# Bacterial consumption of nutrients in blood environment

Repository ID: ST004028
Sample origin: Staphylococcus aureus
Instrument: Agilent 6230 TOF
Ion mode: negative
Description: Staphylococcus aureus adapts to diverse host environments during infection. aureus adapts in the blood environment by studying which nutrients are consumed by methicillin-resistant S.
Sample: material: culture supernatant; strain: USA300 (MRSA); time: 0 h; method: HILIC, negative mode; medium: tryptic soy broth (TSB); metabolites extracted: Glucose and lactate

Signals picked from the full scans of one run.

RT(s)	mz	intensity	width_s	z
17	1021.606	8.2e3	13	-
28	1037.984	7.2e3	18	-
28	194.909	6.8e3	25	-
38	296.054	7.4e3	28	-
42	1037.974	6.4e3	6	-
45	293.047	4.9e4	5	1
45	231.030	4.3e4	5	-
45	377.070	4.1e4	5	-
45	253.015	3.9e4	3	-
45	309.043	3.5e4	5	-
45	114.933	1.7e4	7	-
45	385.166	7.4e3	4	-
45	363.037	7.3e3	9	-
46	226.016	5.4e4	6	-
46	201.021	4.6e4	6	-
46	1108.009	4.3e4	6	1
46	1158.987	3.6e4	10	1
46	172.990	3.4e4	5	-
46	402.938	2.9e4	7	-
46	291.067	2.2e4	6	-
46	503.038	1.7e4	5	1
46	383.058	1.6e4	6	-
46	192.962	1.6e4	6	-
46	449.065	1.0e4	7	-
46	252.879	8.7e3	5	-
46	198.988	8.4e3	4	-
46	160.919	8.4e3	6	-
46	1138.018	8.3e3	5	-
46	1124.004	8.1e3	5	-
46	349.024	7.4e3	6	-
46	363.033	7.3e3	9	-
47	158.923	4.9e4	6	-
47	268.943	4.9e4	6	-
47	252.946	4.2e4	6	-
47	184.957	4.2e4	7	-
47	518.089	3.9e4	6	1
47	276.894	1.8e4	3	-
47	212.001	1.6e4	6	-
47	392.005	1.4e4	6	-
47	550.114	1.4e4	6	-
47	336.949	1.4e4	4	-
47	349.874	1.4e4	6	-
47	211.931	1.3e4	8	-
47	270.975	1.3e4	8	-
47	298.040	1.3e4	7	-
47	387.927	1.3e4	3	-
47	341.032	1.2e4	9	-
47	425.852	1.2e4	7	-
47	415.082	1.1e4	5	-
47	231.991	1.0e4	5	-
47	184.910	9.5e3	5	-
47	300.917	9.3e3	6	-
47	384.060	9.1e3	4	-
47	495.091	7.6e3	7	-
47	474.063	7.3e3	8	-
47	339.967	7.0e3	5	-
47	498.083	6.7e3	5	-
48	170.942	5.0e4	9	-
48	637.147	3.6e4	6	1
48	79.957	2.8e4	9	-
48	423.854	1.3e4	8	-
48	1003.955	9.6e3	9	-
48	458.066	8.4e3	7	-
48	373.036	7.8e3	4	-
48	627.106	7.6e3	5	-
49	84.951	5.2e4	8	-
49	107.992	4.4e4	15	-
49	153.018	3.1e4	9	-
49	424.084	2.5e4	12	-
49	270.749	2.1e4	4	-
49	161.912	1.8e4	10	-
49	214.969	1.5e4	11	-
49	401.032	1.3e4	4	-
49	421.933	9.4e3	5	-
49	254.802	7.8e3	10	-
50	62.987	4.1e4	13	-
50	110.960	4.0e4	9	-
50	289.947	3.7e4	9	-
50	243.757	3.5e4	9	-
50	141.917	2.6e4	12	-
50	200.953	2.4e4	10	-
50	232.976	2.1e4	7	-
50	286.004	2.0e4	12	-
50	329.012	1.6e4	11	-
50	387.021	1.5e4	9	-
50	300.015	1.5e4	12	-
50	333.972	1.4e4	6	-
50	301.887	1.4e4	8	-
50	301.681	1.3e4	10	-
50	469.801	1.3e4	6	-
50	245.757	1.2e4	6	-
50	445.733	1.1e4	6	-
50	410.068	1.1e4	14	-
50	218.788	9.7e3	13	-
50	326.962	9.5e3	11	-
50	290.068	9.4e3	9	-
50	327.962	8.8e3	8	-
50	467.803	8.1e3	6	-
50	409.977	7.9e3	14	-
50	235.986	7.0e3	9	-
